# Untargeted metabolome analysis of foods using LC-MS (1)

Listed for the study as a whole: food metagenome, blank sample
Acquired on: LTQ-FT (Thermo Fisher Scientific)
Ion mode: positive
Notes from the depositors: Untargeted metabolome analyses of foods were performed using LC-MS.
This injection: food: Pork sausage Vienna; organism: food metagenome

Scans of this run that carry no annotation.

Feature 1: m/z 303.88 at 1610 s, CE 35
strong (>30%): 262.8069
medium (5-30%): 283.2564 280.7254
weak (<5%): 291.8123 218.9157

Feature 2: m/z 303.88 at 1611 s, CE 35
strong (>30%): 262.8039
medium (5-30%): 283.2707 280.7191
weak (<5%): 292.0115 285.0687 218.9150

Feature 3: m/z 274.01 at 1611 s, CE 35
strong (>30%): 255.1264 232.7549 228.0281
medium (5-30%): 256.1039 252.9323 243.7279 238.0623 216.0458 212.2611 203.2091 193.0706 169.8835 147.9216 143.0568

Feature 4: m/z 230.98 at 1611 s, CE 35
strong (>30%): 213.1134 186.7908 140.9210
medium (5-30%): 214.0658 202.8843 189.7856 186.1261 160.1222
weak (<5%): 222.1994 196.8643 172.1862 149.0182 106.0351 85.9840

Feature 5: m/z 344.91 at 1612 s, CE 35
strong (>30%): 335.7948 327.0499 308.2740 304.1167 187.0798
medium (5-30%): 328.1637 310.0835 309.2223 299.2685 262.7580 247.0341 225.1501 212.0098 144.8329

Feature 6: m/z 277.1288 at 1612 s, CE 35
strong (>30%): 260.0523 232.1706
medium (5-30%): 216.1789 192.9462 156.0673 109.9869
weak (<5%): 231.0232 211.0638 192.1606 157.0094 137.8197 111.0003

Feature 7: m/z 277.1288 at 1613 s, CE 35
strong (>30%): 260.0821 232.1241
medium (5-30%): 216.1664 193.0183 156.0589 110.9310 110.0662
weak (<5%): 211.0400 192.0176 156.9556

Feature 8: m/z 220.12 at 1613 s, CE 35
strong (>30%): 202.0256
medium (5-30%): 184.0247 174.0508 89.9270
weak (<5%): 115.9935

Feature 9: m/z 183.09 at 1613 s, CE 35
strong (>30%): 164.9213 146.9002 141.9270
medium (5-30%): 128.9398

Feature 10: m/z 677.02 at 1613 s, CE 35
strong (>30%): 575.8987
medium (5-30%): 658.4955 653.5856 641.2706 606.2575 543.4055 527.2617 459.2010
weak (<5%): 591.6198 533.3204

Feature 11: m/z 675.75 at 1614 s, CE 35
strong (>30%): 657.3612 650.2990 542.3691 536.8052 406.3878
medium (5-30%): 658.1108 646.4046 621.3934 600.3302 590.1318 560.5788 462.5283 443.8942 408.2408

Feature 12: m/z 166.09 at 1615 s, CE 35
strong (>30%): 119.9567
medium (5-30%): 148.8986

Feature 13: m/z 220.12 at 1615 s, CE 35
strong (>30%): 202.0466
medium (5-30%): 184.0551 174.0513 89.9542
weak (<5%): 116.0193

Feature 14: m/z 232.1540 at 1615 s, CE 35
strong (>30%): 173.0290 84.9087
medium (5-30%): 215.0026 214.1780
weak (<5%): 223.0260 209.0835 204.8209 200.1799 191.1176

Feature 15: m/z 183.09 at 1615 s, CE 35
strong (>30%): 165.0145 146.8304 141.8979
medium (5-30%): 129.0391

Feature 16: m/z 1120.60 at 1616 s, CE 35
strong (>30%): 1102.8452 1037.4199 989.8838 934.8354 858.2621

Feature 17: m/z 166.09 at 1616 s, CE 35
strong (>30%): 119.9712
medium (5-30%): 148.9426

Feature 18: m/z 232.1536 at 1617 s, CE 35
strong (>30%): 173.0957
medium (5-30%): 214.1284 84.9321
weak (<5%): 215.1552 190.8829 188.1030 154.8180

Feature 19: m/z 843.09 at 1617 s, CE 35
strong (>30%): 824.9293 753.0522 677.9039 517.9973 473.2697
medium (5-30%): 710.7384 637.4100

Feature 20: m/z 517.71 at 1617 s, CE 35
strong (>30%): 499.1356 425.4448 380.8658 295.1134 222.8378

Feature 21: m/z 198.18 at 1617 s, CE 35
strong (>30%): 179.9443 163.0564 156.8246 152.1553 128.1483 120.9665 114.0112 107.0486 97.0018 82.8743 80.9705
medium (5-30%): 137.9800 94.8683 92.9877

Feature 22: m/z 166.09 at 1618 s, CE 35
strong (>30%): 119.9574
medium (5-30%): 148.9953

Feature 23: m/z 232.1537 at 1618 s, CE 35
strong (>30%): 172.9286 84.9276
medium (5-30%): 214.0321 188.1225
weak (<5%): 200.1082 191.0853 154.9258

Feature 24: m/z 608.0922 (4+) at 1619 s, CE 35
strong (>30%): 1980.2985 667.4345
medium (5-30%): 1917.5906 1845.7717 691.1447 431.0656 413.2180
weak (<5%): 1992.8669 1963.5677 1957.4298 1768.0297 761.2664 724.8379 599.6398

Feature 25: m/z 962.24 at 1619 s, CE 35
strong (>30%): 870.4851 842.6743 625.2726 369.8927
medium (5-30%): 898.0525 864.1186

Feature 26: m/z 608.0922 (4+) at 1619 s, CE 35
strong (>30%): 1979.6931 1978.2107 1968.1722 1920.4003 1915.7933 1868.4589 667.2018
medium (5-30%): 1999.4991 1995.2025 1982.2633 1959.1053 724.8325 430.9629 413.2437

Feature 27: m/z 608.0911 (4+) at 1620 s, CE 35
strong (>30%): 1929.4232 667.3509
medium (5-30%): 1994.5795 1987.6843 1980.1566 1973.0096 1966.1949 1962.5896 1938.9135 1924.8678 1924.2507 667.9926 431.1683 413.0289

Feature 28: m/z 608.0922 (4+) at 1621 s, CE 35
strong (>30%): 1976.5416 1935.1381 667.2764
medium (5-30%): 1999.4807 1991.7296 1969.6573 1968.9573 1957.1086 1954.2025 1926.5590 724.5223 587.5984 431.1197 413.1848

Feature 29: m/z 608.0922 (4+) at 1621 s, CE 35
strong (>30%): 1962.6366 667.4661
medium (5-30%): 1995.9232 1984.8304 1969.8064 1956.7362 1955.2377 1951.1097 1948.3419 724.8438 431.1231 413.1331
weak (<5%): 1909.6755 761.3226

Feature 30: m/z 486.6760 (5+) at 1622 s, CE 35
strong (>30%): 1989.8890 587.5535 507.8950 500.8645 440.9939
medium (5-30%): 1981.1964 652.2607 555.5767 543.6583 531.4221 518.4567 461.0988 446.2702 389.3353

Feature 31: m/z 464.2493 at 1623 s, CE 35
strong (>30%): 310.1436
medium (5-30%): 349.1805
weak (<5%): 252.0847 213.0599

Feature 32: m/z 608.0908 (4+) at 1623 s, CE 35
strong (>30%): 667.4047
medium (5-30%): 1988.9603 1930.1283 761.3109 724.5209 431.0390 413.1526
weak (<5%): 1953.9862 1905.2742 1852.9998 691.2473 587.5945 576.1358 507.9601

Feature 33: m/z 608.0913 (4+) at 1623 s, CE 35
strong (>30%): 1999.4456 1974.5885 667.5156
medium (5-30%): 1973.6340 1948.3595 1944.4246 1921.6960 1909.2073 1901.6075 1895.5270 1868.5394 1831.6559 431.0411 413.1184

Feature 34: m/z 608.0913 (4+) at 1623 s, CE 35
strong (>30%): 667.2697
medium (5-30%): 1977.1876 1952.1510 1911.5526 1885.8737 1767.3605 1674.7545 724.6507 431.2211 413.1926
weak (<5%): 1988.6271 1936.9163 1920.1194 1902.5665

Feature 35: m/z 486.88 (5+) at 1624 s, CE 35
strong (>30%): 1961.3868 441.0054
medium (5-30%): 1960.1068 1939.7570 1893.4963 652.3224 587.6921 555.2558 543.6747 518.4802 508.0436 500.9104 461.0358
weak (<5%): 446.2500

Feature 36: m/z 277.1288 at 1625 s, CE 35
strong (>30%): 259.0972 231.1122
medium (5-30%): 215.1659 191.9885 156.0740 109.9732
weak (<5%): 210.1627 137.9563

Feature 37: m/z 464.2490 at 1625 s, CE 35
strong (>30%): 310.1553
medium (5-30%): 349.3962
weak (<5%): 213.1605 195.0165

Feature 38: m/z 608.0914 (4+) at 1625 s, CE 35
strong (>30%): 667.3892
medium (5-30%): 1999.0284 1996.8759 1986.5668 1971.7966 1971.0138 1969.2584 1879.8158 1796.2662 761.4149 508.0190 431.1183 413.2521
weak (<5%): 1958.0304

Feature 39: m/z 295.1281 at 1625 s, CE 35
strong (>30%): 277.1301 147.9942 119.9110
medium (5-30%): 260.0211 249.1426 248.1598 129.9039
weak (<5%): 276.0555 253.9403 101.9171

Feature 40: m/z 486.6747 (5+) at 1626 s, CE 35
strong (>30%): 507.8979 500.8071 441.0058
medium (5-30%): 1877.9093 652.2643 587.5953 555.2236 543.7321 532.0420 518.5731 461.0261 446.1612 410.7024 389.2688

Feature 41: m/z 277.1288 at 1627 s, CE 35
strong (>30%): 259.1473 231.0974
medium (5-30%): 215.1899 210.1158 191.9872 156.0633 109.9906
weak (<5%): 137.9875

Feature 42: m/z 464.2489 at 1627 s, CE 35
strong (>30%): 310.1763
medium (5-30%): 349.2435
weak (<5%): 252.1103 213.1740

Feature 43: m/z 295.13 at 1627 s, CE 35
strong (>30%): 277.0531 249.1061 147.9615 120.0153
medium (5-30%): 260.1297 130.0019
weak (<5%): 278.0870 250.1198

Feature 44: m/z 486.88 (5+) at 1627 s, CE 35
strong (>30%): 587.6318 507.9700 500.8662 441.1065
medium (5-30%): 1997.6884 1932.0543 652.2807 555.3120 543.8441 531.4697 518.6628 461.0132 446.2189 381.3108

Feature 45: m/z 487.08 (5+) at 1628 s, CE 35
strong (>30%): 1991.4749 587.7511 508.0204 500.8940 441.0586
medium (5-30%): 1892.8212 1856.7584 652.3300 555.2115 543.8268 531.6118 518.6434 461.0444 446.1708

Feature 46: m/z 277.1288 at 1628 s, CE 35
strong (>30%): 259.0634 231.1161
medium (5-30%): 215.2148 191.9253 156.0632 110.0309
weak (<5%): 210.1331 137.9667

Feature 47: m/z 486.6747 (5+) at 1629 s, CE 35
strong (>30%): 1984.8741 587.6409 507.8692 500.7117 441.0175
medium (5-30%): 1975.6985 1901.2020 652.3496 555.2973 543.7941 531.6374 518.5259 461.0737 446.3275

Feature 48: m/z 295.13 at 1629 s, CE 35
strong (>30%): 277.1041 148.0306 120.0074
medium (5-30%): 260.1361 249.0475 129.8856
weak (<5%): 272.0110 259.2303 253.9898 232.0667 231.1260 113.0603 101.9608

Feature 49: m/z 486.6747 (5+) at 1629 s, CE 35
strong (>30%): 1986.3074 1977.0201 507.9389 500.7917 441.0869
medium (5-30%): 1981.7506 1919.3165 1901.6876 1898.7206 652.2719 587.5575 461.1304 457.3488 446.1986

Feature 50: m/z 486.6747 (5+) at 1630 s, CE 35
strong (>30%): 1975.7491 1967.4525 1922.7960 441.0380
medium (5-30%): 1958.1071 1947.7419 1932.0282 1919.5526 1852.6698 652.3979 518.8624 508.0156 501.0122 461.2860

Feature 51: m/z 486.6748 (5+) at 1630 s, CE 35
strong (>30%): 1990.8157 1978.7699 1976.9417 1975.0118 1970.4358 1948.0134 1943.9353 1914.5198 1852.9984 587.6650 543.8973 500.9360 461.1091 441.1530

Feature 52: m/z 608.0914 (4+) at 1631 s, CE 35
strong (>30%): 667.5234
medium (5-30%): 1986.3458 1970.7430 1903.1115 431.0762 413.1779
weak (<5%): 1989.6648 1964.1495 1957.0673 1766.4384 724.8760 690.9547 677.3534

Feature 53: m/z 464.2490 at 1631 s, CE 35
strong (>30%): 311.2719 310.2338
medium (5-30%): 350.1389
weak (<5%): 447.2812 423.9428 419.3626 375.1512 349.1893

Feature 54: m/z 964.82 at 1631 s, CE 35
strong (>30%): 533.2021 506.4542 477.9269 377.4404

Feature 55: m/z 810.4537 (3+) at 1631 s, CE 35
strong (>30%): 1992.9119 1965.4203 1950.6165 1929.6561 1846.9485 1000.3003 667.5930
medium (5-30%): 1980.2296 1962.6051 1935.2025 1933.2590 1874.5651 1001.2061 880.7738

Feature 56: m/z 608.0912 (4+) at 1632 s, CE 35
strong (>30%): 667.5206
medium (5-30%): 1995.1564 1974.4623 1957.1022 691.3182 431.1348 413.1476
weak (<5%): 1980.2538 761.3937 724.6351 666.8950 599.4517 587.8226 507.9459

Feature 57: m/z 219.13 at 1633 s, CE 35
strong (>30%): 201.0882 172.9988 132.0175

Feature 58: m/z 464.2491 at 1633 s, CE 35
strong (>30%): 311.2761 310.2182
medium (5-30%): 350.1324 214.0697
weak (<5%): 454.0311 447.1590 436.9748 408.4651 349.2867 253.1912 252.1901 213.1462

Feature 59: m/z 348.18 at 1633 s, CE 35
strong (>30%): 330.2535 229.0079
weak (<5%): 306.8867 201.0475

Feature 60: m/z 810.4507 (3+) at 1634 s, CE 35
strong (>30%): 1991.1132 1960.6075 1910.0133 1891.6761 1000.4277
medium (5-30%): 1996.8162 1978.1744 1969.8822 1954.9020 1936.1569 1905.2460 1892.7693 1795.7205 880.5778

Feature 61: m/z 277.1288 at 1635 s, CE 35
strong (>30%): 260.0788 232.1243
medium (5-30%): 231.2933 216.1249 157.0867 111.0751 109.9378
weak (<5%): 215.2359 193.1304 192.0549 156.0740 137.9239

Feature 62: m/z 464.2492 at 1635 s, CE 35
strong (>30%): 311.2347 310.2029
medium (5-30%): 350.2828 349.2504 194.9352
weak (<5%): 448.6710 213.1812

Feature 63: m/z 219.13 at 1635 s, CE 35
strong (>30%): 201.0019 173.1293 132.0380

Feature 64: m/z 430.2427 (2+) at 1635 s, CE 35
strong (>30%): 691.5071 346.4001
medium (5-30%): 692.5074 550.4255 395.3111 394.4861 310.2020 169.1010
weak (<5%): 595.5411 539.0236 527.1878 505.7078 403.3201 384.2853

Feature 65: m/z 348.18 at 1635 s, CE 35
strong (>30%): 330.1948
medium (5-30%): 229.0674 201.0318
weak (<5%): 285.2374 244.0194

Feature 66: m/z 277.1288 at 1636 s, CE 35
strong (>30%): 260.1209 232.1721
medium (5-30%): 231.1041 216.0792 192.9828 111.0322 110.0237
weak (<5%): 211.1239 192.0033 156.9961 156.0381 138.1394

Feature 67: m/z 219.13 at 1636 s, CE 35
strong (>30%): 201.0169 173.0941 132.0232
weak (<5%): 202.1378

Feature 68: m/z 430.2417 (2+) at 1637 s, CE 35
strong (>30%): 691.4966 394.9898 346.4846
medium (5-30%): 692.6172 550.4778 420.8855 168.9462
weak (<5%): 615.4645 594.5192 422.7127 411.8860 396.0644 372.8456 310.1314

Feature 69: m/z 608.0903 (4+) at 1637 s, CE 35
strong (>30%): 667.5057
medium (5-30%): 1979.1720 1969.5485 431.1379 413.1450
weak (<5%): 1986.0452 1956.6927 1952.9176 761.3257 724.7227 690.9731 599.5389 587.8088 414.1491

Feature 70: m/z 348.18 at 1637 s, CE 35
strong (>30%): 330.1905 229.0311
medium (5-30%): 201.0905
weak (<5%): 335.7751

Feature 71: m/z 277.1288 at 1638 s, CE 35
strong (>30%): 260.1584 232.1459
medium (5-30%): 231.1248 216.1496 109.9198
weak (<5%): 193.1456 157.0976 155.9289 111.0086

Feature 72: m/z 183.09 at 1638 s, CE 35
strong (>30%): 164.8990 147.0097 141.9163
medium (5-30%): 128.9893
weak (<5%): 68.8826

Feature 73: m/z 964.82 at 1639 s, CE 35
strong (>30%): 603.2679 549.6779
medium (5-30%): 652.3382

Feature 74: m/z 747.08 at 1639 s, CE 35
strong (>30%): 711.1390 657.3067 613.1713 571.4289

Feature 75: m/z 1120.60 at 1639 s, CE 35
strong (>30%): 834.8616 343.6506
medium (5-30%): 365.7415

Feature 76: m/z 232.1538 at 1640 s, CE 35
strong (>30%): 173.0148 84.9091
medium (5-30%): 215.0774 187.8826
weak (<5%): 190.9909 186.1486 161.2088 144.0147

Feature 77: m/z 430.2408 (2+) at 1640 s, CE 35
strong (>30%): 692.5878 691.4808 346.3209
medium (5-30%): 550.4451 394.7794 346.9579 310.2548 169.0155
weak (<5%): 625.2116 539.3049 408.3214 395.3889 341.8864 141.1781

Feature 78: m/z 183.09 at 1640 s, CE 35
strong (>30%): 164.8929 146.8690 141.8512
medium (5-30%): 128.9101

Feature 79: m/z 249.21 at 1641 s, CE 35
strong (>30%): 173.0037
medium (5-30%): 232.1888 230.9736 203.0718 150.0656 116.9391 114.9148
weak (<5%): 207.1053 154.9371 100.9591

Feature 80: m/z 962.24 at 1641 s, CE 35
strong (>30%): 753.5449 649.3050 454.4285
medium (5-30%): 379.6019

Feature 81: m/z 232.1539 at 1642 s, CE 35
strong (>30%): 172.9480 84.9507
weak (<5%): 215.0263 214.0926 188.0302

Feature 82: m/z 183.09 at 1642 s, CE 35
strong (>30%): 164.9838 146.9201 141.8124
medium (5-30%): 128.8291

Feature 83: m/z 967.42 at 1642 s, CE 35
strong (>30%): 949.1920 869.1198 848.8144
medium (5-30%): 931.6345 749.2244 740.5101 649.1650 490.1569

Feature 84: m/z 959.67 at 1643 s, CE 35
strong (>30%): 899.8688 898.9554 835.2166 820.8371 368.3930
medium (5-30%): 860.8320 852.9399 564.5364 395.9495

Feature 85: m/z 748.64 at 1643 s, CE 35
strong (>30%): 723.4050
medium (5-30%): 694.5900 514.7225 307.2008

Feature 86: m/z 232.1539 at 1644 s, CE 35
strong (>30%): 173.0263 84.9382
medium (5-30%): 154.9113
weak (<5%): 215.0248 213.9516 191.0471 188.0537 143.9587

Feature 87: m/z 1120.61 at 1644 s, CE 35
strong (>30%): 1088.7737 873.7177
medium (5-30%): 753.9932

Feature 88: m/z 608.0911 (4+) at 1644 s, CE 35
strong (>30%): 1996.4998 1985.4871 1980.5040 1969.6786 1930.6053 1928.0577 667.4283
medium (5-30%): 1989.2145 1970.6776 1937.2811 1872.0618 1816.5834 1783.9193 761.9553

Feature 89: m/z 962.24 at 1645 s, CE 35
strong (>30%): 944.3659 919.2083 857.8030 814.5327 463.3674
medium (5-30%): 872.5900

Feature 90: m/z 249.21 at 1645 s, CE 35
strong (>30%): 172.9918
medium (5-30%): 234.2413 231.0704
weak (<5%): 199.1623 191.0339 159.1297

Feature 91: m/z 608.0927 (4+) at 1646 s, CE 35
strong (>30%): 1998.8411 1991.4454 1978.5043 1938.0378
medium (5-30%): 1999.8337 1988.8005 1973.4069 1954.3855 1943.9869 1931.4939 1924.4426 1910.8146 1776.1273 667.4630
